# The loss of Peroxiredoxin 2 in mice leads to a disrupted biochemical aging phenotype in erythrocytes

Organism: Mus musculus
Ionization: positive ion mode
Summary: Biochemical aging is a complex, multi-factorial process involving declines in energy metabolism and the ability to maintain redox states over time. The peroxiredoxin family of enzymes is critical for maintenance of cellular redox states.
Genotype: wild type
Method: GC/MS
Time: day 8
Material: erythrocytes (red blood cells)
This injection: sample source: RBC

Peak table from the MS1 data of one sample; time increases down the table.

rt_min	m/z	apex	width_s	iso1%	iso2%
10.04	105.1	1.1e5	1	-	-
10.04	222.1	1.1e5	1	-	-
10.04	144.3	1.1e5	1	-	-
10.04	159.3	9.7e4	1	-	-
10.04	190.7	9.4e4	2	-	-
10.04	85.1	8.7e4	1	-	-
10.04	63.0	7.9e4	2	-	-
10.04	90.1	7.9e4	1	-	-
10.04	158.1	7.8e4	1	-	-
10.04	316.1	7.4e4	1	-	-
10.04	128.1	6.9e4	1	-	-
10.04	64.1	6.3e4	1	-	-
10.04	155.3	6.0e4	1	-	-
10.04	58.0	2.3e5	1	-	-
10.04	203.3	2.2e5	2	16	22
10.04	77.1	2.1e5	2	11	8
10.04	102.0	2.0e5	1	-	-
10.04	71.0	2.0e5	1	-	-
10.04	117.0	1.9e5	1	-	-
10.04	191.2	1.8e5	2	-	-
10.04	160.2	1.8e5	1	-	-
10.04	163.3	1.7e5	1	-	-
10.04	61.1	1.4e5	1	-	-
10.04	223.1	1.3e5	2	-	-
10.04	55.0	1.0e5	2	-	-
10.04	119.1	1.0e5	1	-	-
10.04	57.0	9.5e4	2	-	-
10.04	174.2	9.3e4	2	-	-
10.04	98.7	9.3e4	2	-	-
10.04	176.3	9.1e4	2	-	-
10.04	190.2	8.5e4	2	-	-
10.04	65.0	8.4e4	2	-	-
10.04	93.1	7.9e4	1	-	-
10.04	60.0	7.7e4	1	-	-
10.04	153.0	7.0e4	1	-	-
10.04	84.0	6.5e4	1	-	-
10.04	143.7	6.4e4	2	-	-
10.04	194.2	6.1e4	1	-	-
10.04	329.3	6.0e4	2	-	-
10.05	115.2	9.2e4	1	-	-
10.05	129.3	7.3e4	2	-	-
10.05	175.2	6.7e4	2	-	-
10.06	281.0	8.9e4	6	-	-
10.08	280.4	1.1e5	1	-	-
10.09	193.0	6.4e4	3	-	-
10.10	281.3	1.0e5	4	-	-
10.12	146.4	1.0e5	2	-	-
10.12	241.1	7.0e4	1	-	-
10.13	86.0	6.6e4	2	-	-
10.13	174.1	1.6e5	1	-	-
10.13	217.1	7.5e4	2	-	-
10.14	73.3	2.4e5	2	-	-
10.14	143.2	9.1e4	1	-	-
10.15	148.2	8.3e4	2	-	-
10.16	72.8	1.8e5	2	-	-
10.16	281.1	1.2e5	3	-	-
10.17	206.2	1.3e5	1	-	-
10.17	256.2	6.4e4	1	-	-
10.19	72.1	6.4e4	3	-	-
10.20	206.6	1.2e5	3	-	-
10.21	191.1	7.0e4	5	-	-
10.22	209.2	9.1e4	4	-	-
10.26	72.3	6.5e4	1	-	-
10.28	96.3	6.1e4	2	-	-
10.28	146.6	1.3e5	3	-	-
10.30	96.0	6.6e4	2	-	-
10.31	74.1	7.0e4	2	-	-
10.31	209.1	8.2e4	3	-	-
10.31	221.1	6.6e4	1	-	-
10.32	193.1	6.7e4	3	-	-
10.33	191.1	6.8e4	2	-	-
10.34	75.0	1.9e5	2	-	-
10.34	285.2	1.3e5	2	28	-
10.34	117.1	1.2e5	2	-	-
10.34	217.2	6.3e4	1	22	-
10.34	74.2	6.2e4	3	-	-
10.34	129.1	6.1e4	2	-	-
10.35	148.0	7.6e4	2	-	-
10.36	72.5	1.6e5	2	-	-
10.36	209.1	9.5e4	5	16	-
10.36	66.0	6.9e4	3	-	-
10.37	69.1	7.3e4	1	-	-
10.37	149.0	6.6e4	1	-	-
10.38	281.2	9.3e4	6	-	-
10.38	77.0	9.6e4	1	-	-
10.40	72.6	9.2e4	2	-	-
10.40	146.6	7.8e4	2	-	-
10.42	253.2	1.0e5	1	-	-
10.42	407.0	7.3e4	1	-	-
10.42	405.1	2.2e5	1	18	-
10.42	326.9	1.9e5	2	-	-
10.42	327.2	1.8e5	2	-	-
10.42	156.3	9.9e4	1	-	-
10.42	328.1	8.2e4	1	-	-
10.42	343.2	7.0e4	1	-	-
10.43	281.3	1.2e5	3	-	-
10.45	208.1	1.3e5	3	-	-
10.46	206.8	2.3e5	2	-	-
10.46	149.3	7.7e4	2	-	-
10.46	72.3	7.7e4	2	-	-
10.51	96.0	7.0e4	3	-	-
10.52	518.3	1.0e5	1	-	-
10.52	188.2	1.2e5	1	-	-
10.52	174.2	7.0e4	1	-	-
10.53	148.0	8.2e4	3	-	-
10.54	209.1	7.6e4	2	-	-
10.56	149.2	6.0e4	2	-	-
10.57	193.0	9.0e4	2	-	-
10.60	206.0	8.3e4	4	-	-
10.60	96.1	6.4e4	3	-	-
10.60	133.5	6.1e4	1	-	-
10.61	281.1	1.0e5	6	32	-
10.61	66.9	5.9e4	1	-	-
10.61	57.1	2.5e5	1	-	-
10.61	104.1	2.3e5	1	-	-
10.61	90.2	2.0e5	1	-	-
10.61	133.1	2.0e5	1	-	-
10.61	77.1	1.6e5	2	-	-
10.61	78.1	1.5e5	1	-	-
10.61	65.1	1.2e5	2	-	-
10.61	103.2	1.1e5	1	-	-
10.61	71.1	1.0e5	2	-	-
10.61	56.2	8.9e4	2	-	-
10.61	72.2	8.4e4	1	-	-
10.61	148.1	7.8e4	1	-	-
10.61	79.1	6.4e4	2	-	-
10.62	55.2	2.2e5	1	-	-
10.62	117.1	1.4e5	1	-	-
10.62	119.1	8.5e4	1	-	-
10.62	69.1	7.9e4	2	-	-
10.64	191.1	9.8e4	3	-	-
10.65	208.0	1.0e5	2	-	-
10.67	147.3	1.5e5	2	-	-
10.67	206.3	9.3e4	2	-	-
10.73	154.1	1.2e5	2	-	-
10.74	71.2	8.3e4	1	-	-
10.74	329.3	7.6e4	1	-	-
10.74	69.1	7.1e4	2	-	-
10.74	283.2	6.6e4	1	-	-
10.74	172.2	6.2e4	1	-	-
10.74	299.2	6.0e4	1	-	-
10.74	72.1	1.7e5	1	-	-
10.74	228.2	1.5e5	1	-	-
10.74	100.0	1.5e5	1	-	-
10.74	131.1	1.3e5	1	-	-
10.74	130.0	1.2e5	2	-	-
10.74	133.0	1.0e5	1	-	-
10.74	86.1	1.0e5	1	-	-
10.74	193.1	8.0e4	2	-	-
10.74	96.1	7.8e4	1	-	-
10.74	145.1	7.0e4	1	-	-
10.74	88.1	6.1e4	1	-	-
10.75	173.3	1.3e5	1	-	-
10.75	200.3	9.5e4	1	-	-
10.75	59.2	9.4e4	2	-	-
10.75	146.3	9.4e4	3	-	-
10.75	127.4	7.5e4	2	-	-
10.75	148.1	7.3e4	4	-	-
10.75	129.2	7.0e4	2	-	-
10.75	217.2	7.0e4	1	-	-
10.75	149.1	6.5e4	2	-	-
10.75	95.0	6.2e4	1	-	-
10.76	77.0	9.4e4	2	-	-
10.78	209.2	6.7e4	4	-	-
10.79	72.2	8.1e4	3	-	-
10.79	96.0	7.3e4	2	-	-
10.80	117.0	7.3e4	2	-	-
10.80	75.1	2.2e5	2	-	-
10.80	55.2	6.5e4	1	-	-
10.80	152.3	6.0e4	2	-	-
10.81	146.7	1.4e5	2	-	-
10.81	281.2	1.1e5	6	24	-
10.83	206.4	1.3e5	2	-	-
10.84	74.1	7.3e4	2	-	-
10.85	209.1	8.9e4	3	-	-
10.85	205.6	6.0e4	1	-	-
10.86	96.1	6.8e4	2	-	-
10.87	281.2	8.9e4	3	-	-
10.89	193.1	6.3e4	2	-	-
10.89	299.3	6.2e4	2	-	-
10.89	117.2	7.9e4	2	-	-
10.93	206.3	8.2e4	3	-	-
10.94	72.3	7.0e4	4	-	-
10.96	299.2	6.4e4	1	-	-
10.96	77.1	8.3e4	2	-	-
10.97	209.1	6.4e4	7	-	-
10.97	149.1	1.5e5	1	-	-
10.99	148.2	7.5e4	4	-	-
11.00	206.5	1.2e5	3	-	-
11.00	191.2	9.8e4	3	-	-
11.01	205.2	7.3e4	3	-	-
11.03	146.4	7.6e4	3	-	-
11.04	133.2	6.6e4	6	-	-
11.04	72.0	6.9e4	1	-	-
11.07	52.2	6.5e4	2	-	-
11.08	206.4	6.8e4	3	-	-
11.09	205.7	8.3e4	3	-	-
11.10	281.2	9.2e4	2	-	-
11.11	148.1	7.5e4	3	-	-
11.11	135.0	5.9e4	3	13	-
11.12	72.4	1.2e5	2	-	-
11.13	206.4	7.9e4	1	-	-
11.13	76.9	6.1e4	2	-	-
11.17	146.8	1.7e5	2	-	-
11.19	191.0	8.3e4	1	-	-
11.24	74.5	7.9e4	2	-	-
11.25	96.2	9.2e4	1	-	-
11.26	209.1	9.0e4	2	-	-
11.27	189.2	6.4e4	2	-	-
11.28	72.6	1.2e5	1	-	-
11.28	208.1	1.1e5	2	-	-
11.28	149.1	6.1e4	1	-	-
11.29	95.0	6.5e4	1	-	-
11.36	193.2	7.6e4	3	-	-
11.36	205.6	6.9e4	2	-	-
11.36	86.0	6.1e4	1	-	-
11.36	72.3	1.9e5	1	-	-
11.36	71.3	1.3e5	2	-	-
11.36	312.2	1.1e5	1	-	-
11.36	70.2	8.3e4	2	-	-
11.36	59.0	7.2e4	1	-	-
11.36	185.3	6.7e4	2	-	-
11.36	56.2	6.7e4	1	-	-
11.36	83.1	6.5e4	1	-	-
11.36	269.3	6.4e4	1	-	-
11.37	74.1	2.1e5	1	-	-
11.37	131.1	1.9e5	2	-	-
11.37	69.1	1.8e5	1	-	-
11.37	130.1	1.6e5	1	-	-
11.37	57.2	1.4e5	1	-	-
11.37	133.1	9.3e4	2	-	-
11.37	285.2	8.3e4	1	-	-
11.37	97.1	7.7e4	1	-	-
11.37	61.1	7.6e4	1	-	-
11.37	54.4	6.7e4	2	-	-
11.37	98.1	6.4e4	1	-	-
11.37	95.2	6.2e4	2	-	-
11.37	115.4	6.1e4	1	-	-
11.37	149.1	6.0e4	2	-	-
11.37	146.4	7.0e4	3	-	-
11.37	67.1	6.4e4	1	-	-
11.39	299.1	9.5e4	2	-	-
11.41	77.1	7.4e4	3	-	-
11.46	209.2	6.3e4	1	-	-
11.47	206.6	1.5e5	5	-	-
11.53	69.1	6.0e4	1	-	-
11.54	193.1	8.7e4	2	-	-
11.55	306.2	1.0e5	1	26	-
11.55	96.1	7.9e4	3	-	-
11.55	55.2	7.1e4	1	-	-
11.55	191.2	2.5e5	1	13	-
11.55	318.2	1.8e5	1	-	-
11.55	204.1	1.4e5	2	-	-
11.55	72.2	1.2e5	4	-	-
11.55	146.2	9.9e4	1	-	-
11.55	319.0	7.9e4	1	-	-
11.55	102.9	6.7e4	2	-	-
11.55	265.0	6.5e4	2	-	-
11.56	190.8	9.1e4	3	-	-
11.56	299.2	6.8e4	2	-	-
11.59	281.1	1.3e5	2	-	-
11.60	146.7	1.1e5	3	-	-
11.62	105.2	2.5e5	1	-	-
11.62	132.3	7.9e4	2	-	-
11.62	273.5	6.6e4	1	-	-
11.63	90.3	2.6e5	1	-	-
11.63	69.1	2.0e5	1	-	-
11.63	71.0	2.0e5	1	-	-
11.63	78.1	1.9e5	1	-	-
11.63	65.1	1.6e5	1	9	-
11.63	89.8	1.5e5	2	-	-
11.63	85.2	1.1e5	1	-	-
11.63	106.1	1.1e5	1	-	-
11.63	103.2	9.8e4	1	-	-
11.63	209.2	9.5e4	4	-	-
11.63	72.2	9.1e4	3	-	-
11.63	119.2	8.8e4	1	-	-
11.63	77.2	8.6e4	2	-	-
11.63	134.2	8.4e4	2	-	-
11.63	115.0	6.7e4	1	-	-
11.63	67.1	6.1e4	1	-	-
11.63	117.1	1.5e5	1	-	-
11.63	56.1	1.4e5	1	-	-
11.63	79.2	1.1e5	1	-	-
11.63	77.5	1.0e5	2	-	-
11.63	148.1	8.3e4	1	-	-
11.63	76.7	8.0e4	1	-	-
11.63	70.1	7.4e4	1	-	-
11.63	135.2	6.7e4	1	-	-
11.64	299.1	7.2e4	3	-	-
11.65	95.9	6.5e4	2	-	-
11.69	208.1	1.5e5	3	-	-
11.71	206.5	1.5e5	2	-	-
11.72	281.1	9.2e4	7	-	-
11.73	221.2	6.2e4	2	-	-
11.73	133.1	6.8e4	1	-	-
11.74	191.2	7.8e4	3	-	-
11.76	146.3	6.7e4	2	-	-
11.77	96.2	8.6e4	1	-	-
11.78	93.1	6.6e4	3	-	-
11.78	72.4	8.3e4	3	-	-
11.82	96.1	8.7e4	2	-	-
11.83	327.2	1.1e5	2	29	-
11.83	193.3	7.5e4	2	-	-
11.83	135.2	6.2e4	1	-	-
11.83	146.7	1.3e5	2	-	-
11.84	74.6	7.0e4	4	-	-
11.86	208.9	9.8e4	2	-	-
11.86	191.2	8.2e4	2	-	-
11.87	206.3	8.1e4	2	-	-
11.88	96.3	6.1e4	2	-	-
11.93	387.3	1.1e5	1	-	-
11.93	299.6	6.6e4	4	-	-
11.93	59.0	6.2e4	2	-	-
11.93	297.1	1.6e5	1	-	-
11.93	298.0	1.2e5	1	-	-
11.93	209.1	1.1e5	1	-	-
11.93	369.1	8.7e4	1	-	-
11.93	283.1	7.6e4	1	-	-
11.93	193.2	7.6e4	2	-	-
11.93	131.2	6.2e4	1	-	-
11.93	210.2	6.1e4	2	-	-
11.94	315.2	1.5e5	1	-	-
11.94	72.3	1.1e5	3	-	-
11.94	191.3	7.4e4	2	-	-
11.96	56.1	1.0e5	1	-	-
11.96	57.1	6.2e4	3	-	-
11.98	52.0	6.8e4	1	-	-
11.99	221.2	6.0e4	1	-	-
12.00	281.1	1.7e5	2	-	-
12.02	342.2	8.0e4	2	-	-
12.02	299.1	1.8e5	2	-	-
12.02	227.1	1.3e5	1	15	-
12.02	300.1	1.0e5	1	-	-
12.02	72.2	9.6e4	1	-	-
12.02	203.2	6.5e4	2	-	-
12.02	315.3	6.5e4	2	-	-
12.03	211.1	9.6e4	2	-	-
12.03	190.7	7.1e4	2	-	-
12.04	95.8	7.4e4	2	-	-
12.04	280.8	6.7e4	2	-	-
12.05	67.1	1.4e5	2	-	-
12.05	81.2	9.1e4	3	-	-
12.05	337.3	6.7e4	1	-	-
12.05	79.1	7.5e4	2	-	-
12.05	93.1	8.0e4	2	-	-
12.06	281.1	9.7e4	5	-	-
12.06	116.9	1.4e5	2	-	-
12.07	55.2	2.3e5	1	-	-
12.07	339.4	1.7e5	1	23	-
12.07	96.1	1.3e5	1	-	-
12.07	54.1	1.1e5	1	-	-
12.07	74.1	1.1e5	2	-	-
12.07	132.1	6.9e4	1	-	-
12.07	98.1	6.7e4	1	-	-
12.07	122.9	6.3e4	1	-	-
12.07	129.1	2.5e5	1	16	25
12.07	69.0	1.4e5	1	-	-
12.07	190.9	1.1e5	2	23	-
12.07	57.1	1.0e5	1	-	-
12.07	148.2	6.6e4	3	-	-
12.07	118.2	6.6e4	1	-	-
12.08	56.1	6.1e4	2	-	-
12.08	267.3	6.0e4	2	-	-
12.08	66.1	6.0e4	2	-	-
12.09	72.5	1.4e5	2	-	-
12.09	146.5	9.7e4	2	-	-
12.09	145.2	6.6e4	1	-	-
12.11	193.1	7.9e4	2	-	-
12.15	217.3	9.5e4	2	-	-
12.16	116.2	2.3e5	1	-	-
12.16	342.4	1.6e5	1	26	-
12.16	299.2	9.8e4	2	24	-
12.16	98.0	7.7e4	1	-	-
12.16	70.6	7.5e4	1	-	-
12.16	313.2	6.9e4	1	34	-
12.16	159.3	6.8e4	1	-	-
12.16	83.3	6.2e4	1	-	-
12.16	283.1	5.9e4	1	-	-
12.16	57.1	1.5e5	1	-	-
12.16	131.2	1.4e5	1	-	-
12.16	69.1	1.3e5	1	-	-
12.16	206.4	1.1e5	3	-	-
12.16	133.1	8.0e4	4	-	-
12.16	56.1	6.3e4	2	-	-
12.17	72.1	9.2e4	2	-	-
12.18	146.4	8.1e4	5	-	-
12.18	205.6	6.6e4	2	-	-
12.20	77.0	8.3e4	3	-	-
12.22	221.1	6.2e4	1	-	-
12.22	148.1	6.4e4	3	-	-
12.23	206.5	1.1e5	2	-	-
12.23	191.2	1.0e5	4	-	-
12.24	204.1	9.8e4	1	-	-
12.25	146.3	8.5e4	1	-	-
12.25	96.0	6.4e4	2	-	-
12.27	133.1	6.2e4	1	-	-
12.30	55.1	7.0e4	2	-	-
12.32	209.0	1.1e5	5	17	-
12.32	96.0	6.1e4	2	-	-
